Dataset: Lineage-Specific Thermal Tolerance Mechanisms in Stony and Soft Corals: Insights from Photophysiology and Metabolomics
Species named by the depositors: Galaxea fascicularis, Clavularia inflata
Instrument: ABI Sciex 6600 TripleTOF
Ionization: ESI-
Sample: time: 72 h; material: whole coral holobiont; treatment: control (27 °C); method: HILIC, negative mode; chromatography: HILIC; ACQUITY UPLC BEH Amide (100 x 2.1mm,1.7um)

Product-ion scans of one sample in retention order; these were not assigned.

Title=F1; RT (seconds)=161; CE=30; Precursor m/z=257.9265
mass,norm. int.
239.9147,100.0
//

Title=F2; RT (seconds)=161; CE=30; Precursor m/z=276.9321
mass,norm. int.
110.0366,18.6
120.9730,13.0
214.9134,69.4
240.9173,18.4
258.9252,100.0
//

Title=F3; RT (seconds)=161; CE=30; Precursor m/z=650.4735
mass,norm. int.
201.1474,13.8
357.9989,4.1
466.3081,4.7
466.3315,1.6
527.2596,14.9
614.2008,7.2
614.2256,23.2
650.4738,100.0
//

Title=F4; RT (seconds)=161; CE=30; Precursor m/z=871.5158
mass,norm. int.
625.3618,3.7
830.5972,8.5
835.5163,7.1
835.5642,2.1
871.5129,100.0
//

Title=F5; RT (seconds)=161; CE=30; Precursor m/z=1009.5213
mass,norm. int.
671.3322,0.7
973.5164,0.6
973.5444,0.6
1009.5272,100.0
//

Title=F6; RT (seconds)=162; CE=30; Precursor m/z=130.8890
mass,norm. int.
130.8913,100.0
//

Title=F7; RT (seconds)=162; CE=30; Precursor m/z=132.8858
mass,norm. int.
132.8864,100.0
//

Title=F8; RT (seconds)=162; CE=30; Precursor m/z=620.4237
mass,norm. int.
59.0150,1.1
173.1178,2.2
191.1803,1.0
201.1482,29.0
218.1027,1.3
236.1149,1.3
283.2451,3.6
327.2350,7.6
436.2777,5.0
501.2783,1.9
546.3394,12.4
618.4647,2.1
620.4289,100.0
//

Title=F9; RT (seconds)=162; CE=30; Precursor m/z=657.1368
mass,norm. int.
519.1814,3.3
545.1508,1.5
546.1341,1.9
546.1630,1.7
562.1347,1.5
562.1544,3.0
577.1867,2.8
577.2180,1.3
582.1204,1.3
613.1393,3.6
620.4293,1.8
621.1564,5.4
655.0472,1.4
657.1426,100.0
//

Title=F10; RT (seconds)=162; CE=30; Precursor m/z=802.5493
mass,norm. int.
303.2350,4.9
499.3989,7.9
657.4882,12.7
750.5487,11.6
750.6080,3.9
752.5355,34.6
752.5617,67.0
784.5537,100.0
784.5798,4.0
784.6045,7.9
//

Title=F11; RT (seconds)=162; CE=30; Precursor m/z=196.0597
mass,norm. int.
69.0374,100.0
//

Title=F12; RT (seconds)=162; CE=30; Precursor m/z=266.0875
mass,norm. int.
96.9597,100.0
//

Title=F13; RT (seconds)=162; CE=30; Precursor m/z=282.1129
mass,norm. int.
70.9493,100.0
//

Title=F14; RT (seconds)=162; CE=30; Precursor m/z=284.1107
mass,norm. int.
72.9400,100.0
//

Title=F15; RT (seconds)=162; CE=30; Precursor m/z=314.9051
mass,norm. int.
258.9121,100.0
//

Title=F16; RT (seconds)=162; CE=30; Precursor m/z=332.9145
mass,norm. int.
213.0138,8.1
258.9230,100.0
260.9163,56.2
//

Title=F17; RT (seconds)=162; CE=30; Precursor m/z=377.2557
mass,norm. int.
283.2683,100.0
//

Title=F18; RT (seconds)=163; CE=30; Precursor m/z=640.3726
mass,norm. int.
130.8950,9.4
466.3410,13.3
590.3772,100.0
604.2701,5.1
//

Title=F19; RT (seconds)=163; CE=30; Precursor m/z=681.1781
mass,norm. int.
410.3018,51.3
410.3138,17.1
546.1613,59.1
562.1378,30.0
562.1611,100.0
629.4432,21.2
681.1873,66.1
//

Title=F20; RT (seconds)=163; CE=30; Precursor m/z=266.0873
mass,norm. int.
96.9585,100.0
//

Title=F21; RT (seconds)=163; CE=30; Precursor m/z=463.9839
mass,norm. int.
140.0094,38.4
142.9688,9.1
142.9878,18.1
193.9796,12.1
195.9733,9.1
196.0385,100.0
248.9714,44.4
250.9742,6.9
267.2639,40.7
267.2756,7.1
303.9844,11.3
403.2502,17.4
403.2664,19.6
428.0143,40.3
//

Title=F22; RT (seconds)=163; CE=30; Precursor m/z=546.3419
mass,norm. int.
142.9676,3.6
218.0999,6.6
229.1982,13.6
283.2517,10.1
327.2317,59.7
464.2976,19.4
494.3361,13.3
494.3531,100.0
494.3798,26.7
496.3647,66.8
510.2067,33.9
546.3464,28.0
//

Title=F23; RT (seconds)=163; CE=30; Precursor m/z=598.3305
mass,norm. int.
218.1028,12.1
236.1136,4.6
283.2447,17.5
326.1902,3.4
327.2353,100.0
328.2361,5.7
329.2406,21.4
546.3387,45.8
546.3620,23.5
548.3500,19.1
//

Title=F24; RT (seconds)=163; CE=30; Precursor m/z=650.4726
mass,norm. int.
201.1509,21.3
327.2365,6.8
357.9874,10.7
466.3318,12.2
614.2229,30.3
614.2408,32.6
614.2977,7.0
615.2197,18.6
648.3927,4.8
650.4708,100.0
//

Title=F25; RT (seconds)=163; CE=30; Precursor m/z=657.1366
mass,norm. int.
94.9213,1.0
532.1195,1.3
545.1428,4.1
545.1597,1.7
546.1394,2.2
546.1620,1.0
547.1531,4.1
549.1841,1.4
562.1496,11.2
562.3506,0.7
577.2001,3.1
621.1572,2.2
621.1811,4.9
657.1359,100.0
//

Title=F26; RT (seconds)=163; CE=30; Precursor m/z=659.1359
mass,norm. int.
545.1422,3.3
546.1699,2.5
547.1531,4.2
548.1602,1.3
562.1362,2.5
564.1466,6.3
579.1614,1.3
591.1458,0.9
621.1861,4.4
623.1406,3.3
623.1662,9.9
623.2067,1.3
657.5020,3.7
659.1448,100.0
//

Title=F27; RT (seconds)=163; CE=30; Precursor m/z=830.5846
mass,norm. int.
365.2636,1.3
659.1425,1.3
778.5758,2.9
780.5804,15.0
812.5810,26.3
830.5965,100.0
//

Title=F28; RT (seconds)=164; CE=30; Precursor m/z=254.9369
mass,norm. int.
42.9991,53.1
180.9481,68.1
198.9549,100.0
//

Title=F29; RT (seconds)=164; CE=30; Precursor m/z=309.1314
mass,norm. int.
61.9913,100.0
//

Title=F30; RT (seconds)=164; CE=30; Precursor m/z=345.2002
mass,norm. int.
74.0258,37.7
85.0620,53.9
130.0851,100.0
282.9601,49.2
//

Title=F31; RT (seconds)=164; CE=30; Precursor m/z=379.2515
mass,norm. int.
161.0892,100.0
//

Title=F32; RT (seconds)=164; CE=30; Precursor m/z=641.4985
mass,norm. int.
123.9523,1.4
124.0163,4.3
130.8906,7.4
142.9735,3.1
591.3812,15.7
641.5046,100.0
//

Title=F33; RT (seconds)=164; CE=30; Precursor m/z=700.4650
mass,norm. int.
648.4463,7.0
650.4805,100.0
700.4612,7.2
//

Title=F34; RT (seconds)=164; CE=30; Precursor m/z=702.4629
mass,norm. int.
201.1507,12.2
409.3071,59.5
628.4182,55.3
650.4550,6.2
650.4784,100.0
652.4708,6.3
//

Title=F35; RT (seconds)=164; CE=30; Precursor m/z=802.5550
mass,norm. int.
347.2539,2.6
365.2614,1.7
555.2831,1.8
750.5540,1.3
752.5482,11.6
752.5891,2.4
784.5004,2.8
784.5477,38.4
802.5588,100.0
//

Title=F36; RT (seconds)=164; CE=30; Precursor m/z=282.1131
mass,norm. int.
70.9463,100.0
//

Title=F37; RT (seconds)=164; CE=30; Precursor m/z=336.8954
mass,norm. int.
258.9240,100.0
//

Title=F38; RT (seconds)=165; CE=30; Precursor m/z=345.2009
mass,norm. int.
59.0172,80.8
130.0803,100.0
143.1191,83.9
257.1832,84.4
//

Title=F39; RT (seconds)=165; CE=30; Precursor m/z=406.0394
mass,norm. int.
140.9713,100.0
//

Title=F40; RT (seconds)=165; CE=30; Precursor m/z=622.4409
mass,norm. int.
173.1147,10.1
201.1476,12.5
201.1558,1.7
237.1122,3.6
328.2414,2.1
460.9867,2.5
586.2584,2.9
622.4477,100.0
//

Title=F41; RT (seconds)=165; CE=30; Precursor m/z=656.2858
mass,norm. int.
92.9256,24.2
94.9237,93.1
132.8777,43.5
146.8648,30.5
618.2315,100.0
//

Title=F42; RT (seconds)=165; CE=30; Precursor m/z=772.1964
mass,norm. int.
92.9263,3.3
643.1359,13.2
643.1600,13.2
643.1848,4.4
660.1484,100.0
660.1781,8.9
686.3928,18.1
722.3427,14.0
736.2229,96.2
//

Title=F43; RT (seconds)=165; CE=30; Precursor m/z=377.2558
mass,norm. int.
167.0739,100.0
//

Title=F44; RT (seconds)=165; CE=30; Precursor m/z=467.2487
mass,norm. int.
72.9400,4.5
130.0901,19.6
140.9771,12.6
142.9761,15.8
169.0925,10.3
199.1114,18.7
240.1688,8.2
284.1737,8.9
305.9831,9.2
467.2505,100.0
//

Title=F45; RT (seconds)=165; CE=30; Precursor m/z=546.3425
mass,norm. int.
193.9816,8.8
277.2205,13.1
283.2342,15.9
327.2309,45.7
494.3600,100.0
496.3596,40.4
510.2149,17.8
//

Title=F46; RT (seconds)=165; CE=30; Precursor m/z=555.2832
mass,norm. int.
225.0073,0.9
555.2855,100.0
//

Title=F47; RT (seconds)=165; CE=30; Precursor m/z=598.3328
mass,norm. int.
218.1012,11.2
236.1130,3.7
283.2421,14.7
327.2316,100.0
329.2408,10.4
501.2754,7.7
546.3406,83.0
548.3454,22.6
//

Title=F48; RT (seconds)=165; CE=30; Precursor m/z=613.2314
mass,norm. int.
282.9555,2.2
356.9834,55.7
374.9827,2.5
374.9965,2.5
541.2303,5.1
555.2820,66.1
563.3280,3.1
577.2461,4.7
577.2685,3.2
613.2290,100.0
//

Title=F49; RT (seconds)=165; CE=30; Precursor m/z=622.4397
mass,norm. int.
173.1164,3.8
201.1496,33.3
248.9753,7.2
586.1769,13.9
586.2075,2.8
622.4387,100.0
//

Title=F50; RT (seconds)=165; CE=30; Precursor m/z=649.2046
mass,norm. int.
356.9895,10.7
613.2288,100.0
//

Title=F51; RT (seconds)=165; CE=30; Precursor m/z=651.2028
mass,norm. int.
356.9901,4.5
358.9826,10.4
613.2326,50.3
615.2286,100.0
//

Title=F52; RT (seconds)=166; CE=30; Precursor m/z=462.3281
mass,norm. int.
78.9587,23.8
87.9720,4.2
140.0117,73.9
140.9708,21.2
196.0384,100.0
250.9763,28.3
265.2523,65.4
283.2523,18.8
401.2405,17.9
401.2588,8.9
//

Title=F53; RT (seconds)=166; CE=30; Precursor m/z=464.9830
mass,norm. int.
140.0123,29.3
142.9726,23.0
195.9719,23.1
196.0359,100.0
197.0444,15.4
197.9762,11.6
248.9762,21.7
258.9279,19.9
267.2610,18.0
268.2806,40.5
462.3053,11.8
//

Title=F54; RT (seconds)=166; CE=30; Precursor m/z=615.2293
mass,norm. int.
242.9286,10.7
284.9475,4.6
358.9869,67.3
465.3175,4.4
555.2652,14.5
555.2861,9.7
557.2969,16.1
565.3610,9.7
565.3793,3.3
565.4110,9.7
577.2529,13.1
579.2591,19.7
615.2233,100.0
//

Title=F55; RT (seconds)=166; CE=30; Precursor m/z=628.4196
mass,norm. int.
132.8856,9.1
218.0994,35.0
353.3432,14.9
365.3207,52.9
409.2998,100.0
578.3864,85.6
628.4116,9.9
//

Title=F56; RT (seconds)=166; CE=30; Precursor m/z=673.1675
mass,norm. int.
140.0065,3.0
561.1434,15.9
563.1626,8.0
578.1782,32.4
593.1727,24.6
593.2269,6.1
613.2274,36.5
637.1672,89.3
673.1685,100.0
//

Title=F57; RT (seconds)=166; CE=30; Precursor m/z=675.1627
mass,norm. int.
561.1564,13.7
563.1376,9.2
593.1585,4.7
593.2252,3.1
615.2073,6.4
615.2281,1.6
637.1547,7.3
637.1864,13.0
639.1491,24.4
639.1806,9.0
675.1572,100.0
//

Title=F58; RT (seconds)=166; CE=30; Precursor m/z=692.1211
mass,norm. int.
130.8854,24.3
130.8977,12.1
580.1392,85.1
604.2775,34.7
604.2941,78.1
606.2828,100.0
612.1689,35.0
624.1570,17.6
656.1624,36.2
//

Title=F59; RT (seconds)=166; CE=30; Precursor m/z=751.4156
mass,norm. int.
303.2384,4.3
419.2554,8.4
572.4266,5.9
713.4216,8.8
715.4080,14.3
715.4193,5.5
715.4413,100.0
751.4160,69.7
//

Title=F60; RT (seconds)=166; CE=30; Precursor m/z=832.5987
mass,norm. int.
751.3901,10.1
780.5898,17.1
782.5731,15.4
814.5933,64.7
832.6031,100.0
//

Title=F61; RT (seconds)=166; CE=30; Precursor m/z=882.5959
mass,norm. int.
814.5789,8.6
814.5969,5.7
814.6418,7.6
823.5469,13.4
832.5798,13.5
832.6133,83.1
882.5959,100.0
//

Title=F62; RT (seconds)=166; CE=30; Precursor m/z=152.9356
mass,norm. int.
120.8904,100.0
//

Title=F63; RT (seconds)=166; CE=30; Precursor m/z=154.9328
mass,norm. int.
59.0149,100.0
110.9371,14.1
//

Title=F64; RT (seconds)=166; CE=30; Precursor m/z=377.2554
mass,norm. int.
95.0512,100.0
//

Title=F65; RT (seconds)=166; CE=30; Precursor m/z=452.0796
mass,norm. int.
130.0837,100.0
143.1220,33.1
235.9660,70.9
276.9983,15.4
302.9710,64.2
320.9742,49.6
320.9882,99.1
408.0902,18.6
//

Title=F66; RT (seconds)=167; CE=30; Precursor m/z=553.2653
mass,norm. int.
89.9707,0.8
225.0035,1.0
397.1638,1.4
551.5113,1.6
553.2642,100.0
//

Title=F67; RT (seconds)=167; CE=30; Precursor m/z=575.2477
mass,norm. int.
539.2419,6.5
553.2643,26.1
575.2497,100.0
//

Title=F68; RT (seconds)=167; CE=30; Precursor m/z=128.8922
mass,norm. int.
67.0264,1.8
128.8925,100.0
//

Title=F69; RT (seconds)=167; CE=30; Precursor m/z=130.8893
mass,norm. int.
130.8900,100.0
//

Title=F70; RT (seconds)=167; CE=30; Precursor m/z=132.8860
mass,norm. int.
97.9280,10.0
132.8880,100.0
//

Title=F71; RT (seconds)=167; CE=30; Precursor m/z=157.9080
mass,norm. int.
61.9886,100.0
111.9156,3.4
//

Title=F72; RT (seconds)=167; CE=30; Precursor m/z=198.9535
mass,norm. int.
43.0009,100.0
92.9269,7.5
162.9352,39.9
//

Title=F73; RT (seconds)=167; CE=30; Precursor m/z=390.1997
mass,norm. int.
164.0737,100.0
//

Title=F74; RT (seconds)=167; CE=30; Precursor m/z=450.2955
mass,norm. int.
450.2863,33.3
450.2989,100.0
//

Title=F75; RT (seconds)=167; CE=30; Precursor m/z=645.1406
mass,norm. int.
531.1663,4.4
533.1469,72.7
565.1618,7.0
577.1356,2.4
609.1603,74.1
645.1403,100.0
//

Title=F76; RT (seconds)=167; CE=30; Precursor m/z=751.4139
mass,norm. int.
331.2596,4.0
419.2469,3.4
609.1558,5.4
645.1387,4.2
715.4484,100.0
//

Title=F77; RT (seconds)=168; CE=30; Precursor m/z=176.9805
mass,norm. int.
59.0141,100.0
//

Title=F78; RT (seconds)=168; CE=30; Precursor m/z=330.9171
mass,norm. int.
142.9727,3.8
198.9578,3.6
214.9131,4.2
232.9253,3.4
240.9183,9.0
258.1059,3.1
258.9230,100.0
258.9470,5.7
//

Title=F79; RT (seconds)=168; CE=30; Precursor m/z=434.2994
mass,norm. int.
123.9468,34.8
140.9829,55.8
193.9747,10.9
212.1054,22.8
246.9830,61.5
248.9752,24.7
255.2283,100.0
361.9055,14.9
//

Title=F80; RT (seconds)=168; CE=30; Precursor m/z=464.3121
mass,norm. int.
78.9592,0.9
140.0098,4.7
196.0361,13.0
267.2654,4.6
403.2555,3.4
464.3126,100.0
//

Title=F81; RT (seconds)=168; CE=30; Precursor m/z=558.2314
mass,norm. int.
197.9618,5.0
242.0819,4.0
283.2653,35.1
464.3199,24.9
508.3417,61.5
520.2413,13.2
522.2285,6.5
522.2614,100.0
522.3026,11.7
//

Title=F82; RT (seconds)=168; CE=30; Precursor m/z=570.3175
mass,norm. int.
195.9802,12.7
218.1057,3.3
248.9730,7.1
301.2183,100.0
302.9699,11.8
496.3865,25.2
520.3111,5.2
520.3354,95.4
520.3682,5.2
//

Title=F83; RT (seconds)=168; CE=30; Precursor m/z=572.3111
mass,norm. int.
257.2297,7.4
301.2136,100.0
520.3185,63.1
522.3981,52.7
536.2283,96.0
//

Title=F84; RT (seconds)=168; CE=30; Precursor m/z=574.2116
mass,norm. int.
213.9395,3.3
538.2368,100.0
//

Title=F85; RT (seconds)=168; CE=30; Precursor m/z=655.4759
mass,norm. int.
619.1854,100.0
//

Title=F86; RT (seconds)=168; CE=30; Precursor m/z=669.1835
mass,norm. int.
533.1495,100.0
565.1727,9.1
609.1445,28.5
609.1639,59.4
619.4263,9.6
633.1539,24.2
//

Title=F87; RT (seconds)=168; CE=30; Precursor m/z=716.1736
mass,norm. int.
409.3088,18.0
628.4097,64.7
628.4307,82.5
630.4379,22.3
636.2067,22.4
648.1658,22.7
664.4311,9.2
666.4646,55.1
716.1790,100.0
//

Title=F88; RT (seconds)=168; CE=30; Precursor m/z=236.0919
mass,norm. int.
88.0390,100.0
//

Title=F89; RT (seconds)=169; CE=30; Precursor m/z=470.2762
mass,norm. int.
134.0726,34.3
134.0799,11.4
255.2344,100.0
265.1160,21.5
434.0730,6.9
//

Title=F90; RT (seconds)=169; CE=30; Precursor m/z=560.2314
mass,norm. int.
199.9489,5.8
283.2647,18.2
508.3338,55.6
522.2501,55.2
522.2741,3.5
524.2613,100.0
527.2536,44.8
//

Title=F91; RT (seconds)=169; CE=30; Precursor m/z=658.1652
mass,norm. int.
514.0178,1.3
518.1700,1.9
518.1953,3.0
546.1771,12.6
547.1769,1.3
548.1950,2.4
562.1779,1.3
572.1505,2.3
578.1940,6.9
578.2180,7.5
590.1658,18.7
622.1539,1.1
622.1942,12.1
658.1700,100.0
//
